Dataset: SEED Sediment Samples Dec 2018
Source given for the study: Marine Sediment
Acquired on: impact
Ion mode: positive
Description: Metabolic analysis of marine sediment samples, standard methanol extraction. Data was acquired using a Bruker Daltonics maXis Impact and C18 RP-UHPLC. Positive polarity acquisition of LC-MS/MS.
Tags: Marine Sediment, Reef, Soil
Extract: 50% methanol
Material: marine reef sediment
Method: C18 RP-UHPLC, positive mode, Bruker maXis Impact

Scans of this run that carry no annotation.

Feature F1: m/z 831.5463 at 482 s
BEGIN PEAKS
90.978[1]
158.964[2]
216.922[2]
218.921[1]
226.952[4]
232.910[1]
352.910[1]
488.868[1]
553.259[1]
831.545[100]
END PEAKS

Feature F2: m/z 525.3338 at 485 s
BEGIN PEAKS
283.266[14]
522.593[5]
523.361[68]
523.600[4]
525.332[100]
END PEAKS

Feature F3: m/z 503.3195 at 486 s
BEGIN PEAKS
283.264[9]
501.371[7]
503.319[100]
END PEAKS

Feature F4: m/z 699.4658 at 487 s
BEGIN PEAKS
158.964[8]
200.954[7]
226.952[29]
232.914[5]
699.465[100]
END PEAKS

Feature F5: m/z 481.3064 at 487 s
BEGIN PEAKS
80.949[9]
216.922[10]
283.264[9]
481.307[100]
END PEAKS

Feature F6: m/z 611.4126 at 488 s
BEGIN PEAKS
128.954[5]
200.952[76]
216.920[7]
226.949[10]
611.413[100]
END PEAKS

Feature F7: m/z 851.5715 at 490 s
BEGIN PEAKS
158.964[3]
200.951[2]
216.920[1]
226.950[4]
283.264[1]
284.269[1]
310.924[1]
336.931[1]
378.912[2]
659.285[1]
851.570[100]
END PEAKS

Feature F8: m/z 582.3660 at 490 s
BEGIN PEAKS
158.963[5]
226.952[6]
242.936[5]
309.277[5]
582.365[100]
END PEAKS

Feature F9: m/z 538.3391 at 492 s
BEGIN PEAKS
64.976[2]
128.955[2]
200.952[19]
206.893[3]
226.951[2]
284.294[3]
309.279[8]
310.278[3]
538.339[100]
END PEAKS

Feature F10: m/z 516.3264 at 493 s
BEGIN PEAKS
120.987[2]
128.953[2]
309.280[8]
516.326[100]
END PEAKS

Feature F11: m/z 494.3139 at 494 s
BEGIN PEAKS
90.977[8]
158.962[5]
494.312[100]
END PEAKS

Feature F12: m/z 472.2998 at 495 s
BEGIN PEAKS
140.068[19]
158.965[18]
200.952[89]
472.296[100]
END PEAKS

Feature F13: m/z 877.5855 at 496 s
BEGIN PEAKS
158.964[1]
200.952[1]
226.951[1]
309.283[1]
310.282[1]
336.929[1]
877.587[100]
END PEAKS

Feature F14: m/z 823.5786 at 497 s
BEGIN PEAKS
158.961[2]
177.112[2]
200.951[2]
216.921[3]
226.953[3]
294.937[2]
307.265[1]
309.276[10]
437.182[2]
823.576[100]
END PEAKS

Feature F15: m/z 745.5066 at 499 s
BEGIN PEAKS
200.952[5]
226.951[1]
336.926[1]
404.910[1]
745.507[100]
END PEAKS

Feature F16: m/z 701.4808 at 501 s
BEGIN PEAKS
158.964[2]
200.953[1]
226.951[3]
362.922[1]
701.481[100]
END PEAKS

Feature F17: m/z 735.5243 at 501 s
BEGIN PEAKS
158.961[2]
190.924[2]
200.952[6]
226.950[5]
309.281[3]
326.902[2]
336.931[1]
735.523[100]
END PEAKS

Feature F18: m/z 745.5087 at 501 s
BEGIN PEAKS
200.953[32]
216.925[5]
218.919[4]
226.950[9]
242.932[3]
336.926[16]
404.909[5]
745.505[100]
END PEAKS

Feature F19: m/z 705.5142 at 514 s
BEGIN PEAKS
90.978[3]
140.068[3]
158.966[8]
200.952[4]
226.952[27]
294.935[2]
362.924[3]
378.907[2]
705.514[100]
END PEAKS

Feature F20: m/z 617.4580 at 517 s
BEGIN PEAKS
125.990[3]
186.965[3]
204.975[3]
216.920[6]
218.919[4]
226.953[4]
245.940[4]
269.934[3]
287.948[5]
289.937[6]
291.936[3]
329.964[4]
331.955[10]
351.960[8]
352.019[3]
353.951[5]
371.973[4]
373.960[3]
391.977[5]
393.970[14]
395.971[4]
413.978[8]
415.969[10]
416.956[3]
455.991[15]
457.986[6]
475.996[17]
477.988[39]
495.998[3]
520.003[5]
540.005[86]
541.003[3]
558.016[30]
559.014[3]
602.022[3]
617.459[100]
END PEAKS

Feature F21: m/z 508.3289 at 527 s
BEGIN PEAKS
256.265[68]
283.270[76]
505.333[77]
508.333[100]
END PEAKS

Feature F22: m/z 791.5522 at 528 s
BEGIN PEAKS
158.964[6]
200.950[10]
252.872[4]
254.900[4]
310.930[4]
320.864[5]
789.510[6]
791.551[100]
END PEAKS

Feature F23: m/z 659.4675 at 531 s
BEGIN PEAKS
184.889[4]
200.950[11]
226.951[5]
252.878[8]
320.859[5]
659.471[100]
END PEAKS

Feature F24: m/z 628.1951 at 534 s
BEGIN PEAKS
158.963[59]
200.952[28]
223.062[78]
224.062[37]
226.953[74]
281.051[29]
285.008[23]
299.061[75]
301.058[21]
310.932[20]
341.018[20]
355.070[100]
356.069[58]
359.027[21]
371.100[23]
373.098[28]
625.038[34]
END PEAKS

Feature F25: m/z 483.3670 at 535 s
BEGIN PEAKS
184.890[8]
255.232[3]
283.261[5]
481.258[10]
483.366[100]
END PEAKS

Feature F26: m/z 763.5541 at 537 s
BEGIN PEAKS
90.978[5]
158.966[20]
200.956[9]
216.921[17]
218.921[11]
226.952[40]
294.945[5]
329.235[4]
352.897[13]
354.890[6]
358.862[4]
362.927[4]
420.884[5]
763.554[100]
END PEAKS

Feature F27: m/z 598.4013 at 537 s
BEGIN PEAKS
190.924[9]
200.952[46]
226.952[7]
311.295[6]
326.896[10]
596.601[14]
598.395[100]
END PEAKS

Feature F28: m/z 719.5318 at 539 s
BEGIN PEAKS
158.964[2]
174.952[10]
184.891[3]
200.952[9]
216.923[2]
226.950[6]
242.941[5]
252.878[2]
310.839[2]
310.928[11]
320.873[3]
378.914[4]
719.529[100]
END PEAKS

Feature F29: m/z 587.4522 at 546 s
BEGIN PEAKS
158.965[3]
184.889[3]
190.925[3]
200.951[13]
252.879[5]
587.451[100]
END PEAKS

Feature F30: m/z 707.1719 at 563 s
BEGIN PEAKS
90.977[3]
158.965[8]
174.952[3]
200.953[18]
226.952[11]
227.954[3]
232.911[4]
242.941[3]
252.877[4]
370.883[2]
404.916[3]
705.501[3]
707.169[100]
END PEAKS

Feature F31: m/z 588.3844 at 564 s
BEGIN PEAKS
158.964[9]
184.888[11]
190.920[3]
200.951[9]
216.928[4]
226.957[5]
227.201[3]
248.884[5]
250.881[4]
252.876[5]
320.866[5]
322.868[3]
588.385[100]
END PEAKS

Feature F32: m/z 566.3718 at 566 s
BEGIN PEAKS
90.977[23]
158.964[65]
184.889[7]
200.958[4]
226.952[100]
244.844[4]
294.863[10]
310.321[5]
311.296[8]
563.384[6]
564.270[4]
566.370[73]
END PEAKS

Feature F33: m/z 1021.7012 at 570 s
BEGIN PEAKS
158.964[14]
200.953[8]
216.923[4]
226.952[24]
310.927[3]
336.927[4]
352.895[3]
378.909[3]
410.869[3]
546.844[2]
556.885[3]
614.855[3]
1021.701[100]
END PEAKS

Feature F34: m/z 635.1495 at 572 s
BEGIN PEAKS
90.977[7]
158.964[23]
184.889[4]
200.953[7]
226.875[8]
226.951[64]
227.958[4]
283.262[10]
294.862[11]
295.868[3]
311.294[3]
362.854[8]
362.929[6]
430.844[5]
633.150[16]
635.146[100]
END PEAKS

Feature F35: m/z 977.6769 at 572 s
BEGIN PEAKS
90.978[1]
158.964[3]
200.953[2]
216.923[2]
226.952[7]
227.200[1]
227.950[1]
228.201[1]
336.934[2]
362.928[3]
368.884[1]
378.915[1]
430.915[2]
436.879[1]
446.806[1]
472.905[1]
498.897[2]
504.861[1]
514.806[1]
514.887[1]
566.885[2]
572.854[1]
634.880[1]
640.836[1]
708.818[1]
977.677[100]
END PEAKS

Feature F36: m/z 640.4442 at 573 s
BEGIN PEAKS
90.975[5]
158.964[7]
174.951[4]
200.953[32]
226.949[9]
283.265[12]
310.834[4]
311.291[11]
312.298[4]
336.923[4]
368.880[4]
446.810[4]
637.140[12]
638.143[6]
638.610[9]
640.444[100]
END PEAKS

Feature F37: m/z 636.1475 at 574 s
BEGIN PEAKS
90.978[10]
128.955[4]
158.964[33]
200.952[10]
216.922[4]
226.875[5]
226.951[100]
252.877[6]
283.263[11]
294.863[15]
294.935[6]
311.293[14]
346.788[4]
362.854[4]
362.933[4]
568.993[3]
633.151[15]
633.449[5]
634.142[12]
636.148[14]
END PEAKS

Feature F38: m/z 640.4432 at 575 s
BEGIN PEAKS
158.965[7]
164.924[6]
174.953[7]
200.951[63]
226.953[10]
283.263[16]
284.265[9]
310.838[6]
311.293[22]
312.302[6]
336.928[6]
346.786[5]
378.908[6]
424.767[5]
637.160[7]
638.606[12]
640.444[100]
END PEAKS

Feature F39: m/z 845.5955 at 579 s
BEGIN PEAKS
158.964[1]
200.952[1]
226.953[2]
227.202[1]
228.206[1]
336.930[1]
368.888[1]
845.598[100]
END PEAKS

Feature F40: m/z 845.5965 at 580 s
BEGIN PEAKS
64.981[1]
90.976[1]
158.963[4]
174.952[2]
200.952[13]
216.922[3]
226.950[8]
232.913[2]
252.878[1]
272.149[2]
310.836[1]
310.923[2]
336.927[7]
368.882[4]
370.880[2]
378.912[2]
404.912[2]
436.881[1]
446.902[2]
472.901[2]
504.859[2]
514.892[2]
540.884[1]
572.856[2]
843.476[1]
843.569[2]
844.075[1]
845.598[100]
END PEAKS
